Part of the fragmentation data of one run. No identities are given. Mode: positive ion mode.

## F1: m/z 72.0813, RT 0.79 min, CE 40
peaks <- data.frame(mass = c(55.0548, 72.0812, 57.0578, 53.0391, 56.0501),
  I = c(100.0, 65.5, 23.3, 4.5, 4.1))

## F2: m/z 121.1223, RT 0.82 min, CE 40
peaks <- data.frame(mass = c(93.0698, 91.0541, 103.0548, 65.0392, 105.0705, 107.0274, 77.0388, 76.0220, 98.0220, 58.9955),
  I = c(100.0, 75.8, 60.7, 60.1, 44.3, 43.9, 40.1, 38.6, 38.1, 37.0))

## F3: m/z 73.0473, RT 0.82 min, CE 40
peaks <- data.frame(mass = c(55.0547, 73.0472, 56.0580, 61.0109, 56.0504, 71.0294, 57.0341, 53.0391, 58.0418),
  I = c(100.0, 59.7, 14.7, 14.0, 11.1, 9.7, 6.3, 5.0, 4.7))

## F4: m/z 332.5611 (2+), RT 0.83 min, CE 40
peaks <- data.frame(mass = c(136.0614, 123.0552, 124.0389, 97.0284, 428.0362, 124.0589, 232.0812, 137.0637, 348.0689),
  I = c(100.0, 87.8, 27.1, 18.6, 12.0, 7.0, 5.8, 4.4, 4.2))

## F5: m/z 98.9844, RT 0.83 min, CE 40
peaks <- data.frame(mass = c(98.9843, 81.0702, 80.9742, 79.0546),
  I = c(100.0, 2.3, 1.8, 0.5))

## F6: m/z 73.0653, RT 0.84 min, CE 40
peaks <- data.frame(mass = c(55.0548, 73.0652, 61.0109, 56.0581, 71.0297, 56.0501, 57.0341, 53.0390, 62.0243, 58.0417),
  I = c(100.0, 41.3, 14.5, 13.5, 12.2, 11.8, 5.8, 5.2, 4.2, 4.1))

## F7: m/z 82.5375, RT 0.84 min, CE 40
peaks <- data.frame(mass = c(71.0295, 55.0547, 62.0243, 72.0283, 63.0229),
  I = c(100.0, 61.1, 45.3, 11.3, 4.6))

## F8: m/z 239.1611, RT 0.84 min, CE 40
peaks <- data.frame(mass = c(239.1609, 217.2746, 193.0046, 156.9739, 221.0084, 188.9305),
  I = c(100.0, 10.9, 10.0, 8.4, 8.4, 6.8))

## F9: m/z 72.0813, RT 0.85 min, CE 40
peaks <- data.frame(mass = c(55.0547, 72.0812, 57.0578, 61.0110, 53.0392),
  I = c(100.0, 61.1, 18.6, 4.9, 4.2))

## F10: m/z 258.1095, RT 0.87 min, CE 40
peaks <- data.frame(mass = c(104.1071, 258.1083, 124.9995, 86.0967, 123.0556, 184.0724, 137.0454, 60.0811),
  I = c(100.0, 33.5, 20.2, 17.7, 16.1, 12.5, 11.9, 8.1))

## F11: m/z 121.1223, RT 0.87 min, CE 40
peaks <- data.frame(mass = c(93.0697, 107.0264, 65.0386, 98.0217, 103.0541, 91.0541, 95.0481, 76.0210, 105.0695, 58.9956),
  I = c(100.0, 98.5, 85.8, 79.1, 76.6, 73.2, 52.3, 41.9, 39.1, 35.7))

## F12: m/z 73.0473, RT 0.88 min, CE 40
peaks <- data.frame(mass = c(55.0548, 73.0472, 71.0297, 56.0502, 61.0109, 56.0575, 57.0341, 62.0245, 62.9900),
  I = c(100.0, 62.5, 16.3, 15.4, 15.2, 9.9, 6.3, 6.2, 5.8))

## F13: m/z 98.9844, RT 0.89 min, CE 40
peaks <- data.frame(mass = c(98.9843, 81.0704, 80.9737, 82.0138, 79.0547),
  I = c(100.0, 2.2, 1.4, 0.6, 0.6))

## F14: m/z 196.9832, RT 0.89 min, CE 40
peaks <- data.frame(mass = c(179.9891, 179.0235, 196.9850, 153.0633, 156.9742, 170.0280, 177.0252, 152.1464, 61.9922, 55.9575),
  I = c(100.0, 52.0, 44.8, 42.7, 37.7, 35.4, 35.2, 32.3, 30.4, 26.8))

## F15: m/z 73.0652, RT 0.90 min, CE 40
peaks <- data.frame(mass = c(55.0547, 73.0652, 71.0295, 61.0110, 56.0501, 56.0580, 62.0244, 57.0340, 53.0391, 58.0416),
  I = c(100.0, 45.5, 19.3, 15.7, 14.5, 12.2, 7.8, 7.6, 5.9, 4.7))

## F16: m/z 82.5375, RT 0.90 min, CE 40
peaks <- data.frame(mass = c(71.0295, 55.0548, 62.0243, 72.0281, 80.0351),
  I = c(100.0, 32.8, 32.0, 12.5, 4.1))

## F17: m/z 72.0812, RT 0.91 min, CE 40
peaks <- data.frame(mass = c(55.0548, 72.0812, 57.0578, 61.0108, 53.0392),
  I = c(100.0, 59.9, 17.1, 5.5, 4.2))

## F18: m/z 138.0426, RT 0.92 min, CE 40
peaks <- data.frame(mass = c(120.0385, 111.0384, 95.0441, 110.0351, 94.0408),
  I = c(100.0, 92.6, 50.8, 32.2, 18.2))

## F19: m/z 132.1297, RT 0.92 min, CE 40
peaks <- data.frame(mass = c(86.0967, 87.1004, 69.0703),
  I = c(100.0, 7.7, 7.5))

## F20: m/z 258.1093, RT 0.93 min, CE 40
peaks <- data.frame(mass = c(104.1070, 258.1083, 124.9996, 86.0967, 184.0740, 60.0811, 105.1108),
  I = c(100.0, 37.8, 26.7, 16.3, 10.5, 7.5, 5.5))

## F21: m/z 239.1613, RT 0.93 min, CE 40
peaks <- data.frame(mass = c(239.1608, 211.0294, 152.0302, 156.9779, 136.0772, 73.0469, 229.0432, 194.0436, 115.9745),
  I = c(100.0, 17.6, 14.6, 10.3, 10.0, 9.9, 9.2, 7.8, 7.1))

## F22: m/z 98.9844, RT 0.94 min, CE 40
peaks <- data.frame(mass = c(98.9843, 81.0703, 80.9739),
  I = c(100.0, 1.9, 1.7))

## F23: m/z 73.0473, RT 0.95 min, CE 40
peaks <- data.frame(mass = c(55.0547, 73.0472, 71.0295, 56.0501, 61.0110, 56.0579, 57.0342, 62.0245, 58.0420),
  I = c(100.0, 52.7, 13.7, 13.5, 13.2, 8.7, 6.7, 5.1, 4.1))

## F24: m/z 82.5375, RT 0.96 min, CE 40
peaks <- data.frame(mass = c(71.0295, 62.0243, 55.0547, 72.0283),
  I = c(100.0, 37.2, 33.5, 12.7))

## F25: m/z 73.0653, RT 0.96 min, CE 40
peaks <- data.frame(mass = c(55.0547, 73.0652, 71.0296, 61.0108, 56.0499, 56.0580, 57.0340, 62.9903, 62.0243, 55.0184),
  I = c(100.0, 44.7, 18.9, 15.7, 14.8, 11.5, 7.5, 6.0, 5.7, 4.9))

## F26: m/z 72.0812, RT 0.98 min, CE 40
peaks <- data.frame(mass = c(55.0548, 72.0812, 57.0578, 61.0108, 53.0390),
  I = c(100.0, 59.9, 17.5, 5.4, 4.0))

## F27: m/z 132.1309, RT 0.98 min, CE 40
peaks <- data.frame(mass = c(86.0967, 69.0703, 87.1003),
  I = c(100.0, 7.2, 6.9))

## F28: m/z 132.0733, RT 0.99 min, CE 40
peaks <- data.frame(mass = c(86.0967, 69.0703, 87.1003),
  I = c(100.0, 7.5, 7.5))

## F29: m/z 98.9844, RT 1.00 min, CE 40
peaks <- data.frame(mass = c(98.9843, 80.9740, 81.0701, 71.0494, 79.0545, 82.0142),
  I = c(100.0, 1.8, 1.7, 0.6, 0.5, 0.5))

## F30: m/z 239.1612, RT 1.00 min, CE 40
peaks <- data.frame(mass = c(239.1601, 211.0292, 229.0428, 210.9868, 156.9753, 136.0753, 185.0735, 70.0658),
  I = c(100.0, 16.6, 12.8, 12.0, 11.1, 10.8, 9.1, 9.0))

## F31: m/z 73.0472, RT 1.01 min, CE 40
peaks <- data.frame(mass = c(55.0547, 73.0472, 71.0295, 61.0109, 56.0500, 56.0579, 57.0341, 62.0244, 53.0390),
  I = c(100.0, 62.5, 19.1, 14.1, 13.3, 11.3, 6.8, 5.4, 4.9))

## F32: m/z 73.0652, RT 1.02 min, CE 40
peaks <- data.frame(mass = c(55.0548, 73.0652, 71.0295, 61.0110, 56.0501, 56.0580, 62.0241, 57.0339, 55.0181, 53.0390),
  I = c(100.0, 40.9, 15.5, 15.0, 13.1, 11.3, 8.2, 7.3, 5.1, 4.3))

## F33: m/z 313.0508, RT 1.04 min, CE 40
peaks <- data.frame(mass = c(313.0482, 171.0243, 199.0206, 225.0349, 189.0359, 213.0359, 207.0263, 113.0079, 237.0364, 155.0181),
  I = c(100.0, 45.8, 30.1, 29.1, 21.5, 19.9, 15.3, 14.6, 13.5, 13.5))

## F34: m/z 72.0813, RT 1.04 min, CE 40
peaks <- data.frame(mass = c(55.0547, 72.0812, 57.0578, 61.0111),
  I = c(100.0, 55.2, 15.3, 6.4))

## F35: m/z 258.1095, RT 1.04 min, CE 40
peaks <- data.frame(mass = c(104.1070, 258.1093, 124.9996, 86.0967, 184.0734, 60.0812, 105.1107),
  I = c(100.0, 35.5, 25.5, 16.3, 12.5, 8.0, 4.2))

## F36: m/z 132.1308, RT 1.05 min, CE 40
peaks <- data.frame(mass = c(86.0967, 87.1004, 69.0703),
  I = c(100.0, 7.3, 6.8))

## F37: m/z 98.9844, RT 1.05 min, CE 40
peaks <- data.frame(mass = c(98.9843, 81.0701, 80.9737),
  I = c(100.0, 1.8, 1.7))

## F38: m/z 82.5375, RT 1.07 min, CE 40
peaks <- data.frame(mass = c(71.0295, 62.0243, 55.0548, 72.0282, 63.0231, 80.0345),
  I = c(100.0, 39.8, 38.5, 10.6, 4.4, 4.3))

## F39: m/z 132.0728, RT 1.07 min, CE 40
peaks <- data.frame(mass = c(86.0967, 87.1003, 69.0703),
  I = c(100.0, 6.9, 6.7))

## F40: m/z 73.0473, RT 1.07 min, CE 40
peaks <- data.frame(mass = c(55.0547, 73.0472, 61.0108, 71.0294, 56.0501, 56.0582, 57.0341, 53.0390),
  I = c(100.0, 55.6, 13.1, 12.8, 9.5, 6.8, 6.1, 4.9))

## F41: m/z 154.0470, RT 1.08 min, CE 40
peaks <- data.frame(mass = c(154.0448, 136.9305, 113.9637, 131.0193, 70.0653, 72.9376, 127.0860, 67.0547, 82.0652, 111.0370),
  I = c(100.0, 53.8, 49.4, 46.3, 41.9, 39.1, 29.4, 26.8, 21.5, 19.6))

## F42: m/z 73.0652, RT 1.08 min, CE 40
peaks <- data.frame(mass = c(55.0547, 73.0652, 61.0109, 71.0297, 56.0502, 56.0582, 62.0244, 57.0340, 53.0392, 55.0183),
  I = c(100.0, 42.6, 16.5, 13.9, 10.1, 6.5, 5.6, 5.6, 5.0, 4.9))

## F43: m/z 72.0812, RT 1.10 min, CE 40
peaks <- data.frame(mass = c(55.0548, 72.0812, 57.0578, 61.0109),
  I = c(100.0, 53.4, 14.1, 5.0))

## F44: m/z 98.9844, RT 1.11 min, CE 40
peaks <- data.frame(mass = c(98.9843, 81.0704, 80.9735, 55.0547, 79.0543, 82.0141),
  I = c(100.0, 1.7, 1.5, 0.6, 0.6, 0.5))

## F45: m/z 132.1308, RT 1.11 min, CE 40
peaks <- data.frame(mass = c(86.0967, 87.1003, 69.0702),
  I = c(100.0, 7.2, 4.6))

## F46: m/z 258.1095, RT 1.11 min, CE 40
peaks <- data.frame(mass = c(104.1070, 258.1089, 124.9996, 86.0967, 184.0726, 60.0813),
  I = c(100.0, 36.4, 23.8, 18.7, 13.5, 8.1))

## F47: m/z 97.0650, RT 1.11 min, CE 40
peaks <- data.frame(mass = c(97.0650, 79.0542, 56.9651, 69.0701, 69.0338, 55.0182, 56.9427, 67.0542, 70.0654),
  I = c(100.0, 17.4, 16.0, 12.0, 9.3, 7.4, 7.1, 5.9, 4.6))

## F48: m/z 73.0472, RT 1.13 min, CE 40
peaks <- data.frame(mass = c(55.0547, 73.0472, 61.0109, 71.0295, 56.0582, 56.0500, 57.0339, 58.0418, 55.0183, 62.9903),
  I = c(100.0, 61.7, 13.8, 10.7, 9.8, 8.9, 5.3, 4.8, 4.6, 4.1))

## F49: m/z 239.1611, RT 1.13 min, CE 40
peaks <- data.frame(mass = c(239.1607, 136.0749, 180.9053, 79.0543),
  I = c(100.0, 14.2, 12.6, 8.5))

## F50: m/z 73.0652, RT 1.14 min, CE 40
peaks <- data.frame(mass = c(55.0547, 73.0652, 61.0109, 56.0504, 56.0578, 71.0294, 62.0244, 57.0339, 53.0393),
  I = c(100.0, 42.7, 13.9, 8.3, 7.9, 7.4, 5.2, 5.2, 4.1))

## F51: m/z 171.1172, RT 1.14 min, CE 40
peaks <- data.frame(mass = c(125.1121, 124.1059, 126.1143, 87.9940, 88.9906, 107.0012, 106.0045, 171.1164, 69.9834),
  I = c(100.0, 18.6, 8.4, 6.5, 5.5, 5.2, 5.1, 4.9, 4.3))

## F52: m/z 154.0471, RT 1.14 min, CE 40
peaks <- data.frame(mass = c(154.0432, 70.0657, 136.9310, 72.9374, 67.0544, 131.0189, 113.9639, 127.0866, 109.1008, 118.9212),
  I = c(100.0, 81.1, 80.5, 77.4, 67.5, 64.9, 62.5, 58.2, 35.8, 31.3))

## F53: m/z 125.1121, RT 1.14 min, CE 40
peaks <- data.frame(mass = c(125.1120, 84.9600, 106.0730, 107.0791, 108.0439, 98.9835, 97.0954, 69.0335, 103.9026),
  I = c(100.0, 27.3, 15.3, 13.0, 4.9, 4.7, 3.8, 3.4, 3.4))

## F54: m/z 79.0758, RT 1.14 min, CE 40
peaks <- data.frame(mass = c(53.0391, 63.9982, 61.0112, 56.9652, 53.0027, 77.0393, 60.9870),
  I = c(100.0, 42.1, 23.7, 13.8, 13.4, 12.2, 8.8))

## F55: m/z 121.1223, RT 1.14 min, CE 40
peaks <- data.frame(mass = c(93.0699, 91.0543, 103.0541, 104.0567, 65.0389, 79.0546, 76.0219, 95.0493),
  I = c(100.0, 58.6, 55.4, 50.7, 47.3, 46.5, 35.7, 33.3))

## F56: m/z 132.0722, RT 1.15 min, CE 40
peaks <- data.frame(mass = c(86.0967, 87.1003),
  I = c(100.0, 7.5))

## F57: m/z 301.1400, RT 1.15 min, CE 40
peaks <- data.frame(mass = c(301.1374, 213.8251, 180.9023, 70.0658),
  I = c(100.0, 23.2, 11.4, 9.9))

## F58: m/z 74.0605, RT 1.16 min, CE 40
peaks <- data.frame(mass = c(74.0604, 57.0339, 71.0296, 56.0500, 56.0582, 56.9653, 71.5299, 62.0242, 72.0285, 58.0297),
  I = c(100.0, 14.7, 11.8, 11.2, 5.7, 4.0, 2.7, 2.5, 2.0, 1.3))

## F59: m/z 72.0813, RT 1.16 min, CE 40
peaks <- data.frame(mass = c(55.0548, 72.0812, 57.0579, 61.0108),
  I = c(100.0, 49.6, 13.2, 7.2))

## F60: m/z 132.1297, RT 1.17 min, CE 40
peaks <- data.frame(mass = c(86.0967, 87.1003),
  I = c(100.0, 7.5))

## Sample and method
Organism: Homo sapiens
Mass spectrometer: Thermo Orbitrap Exploris 120
Material: whole blood
Method: positive ion mode, C18
Run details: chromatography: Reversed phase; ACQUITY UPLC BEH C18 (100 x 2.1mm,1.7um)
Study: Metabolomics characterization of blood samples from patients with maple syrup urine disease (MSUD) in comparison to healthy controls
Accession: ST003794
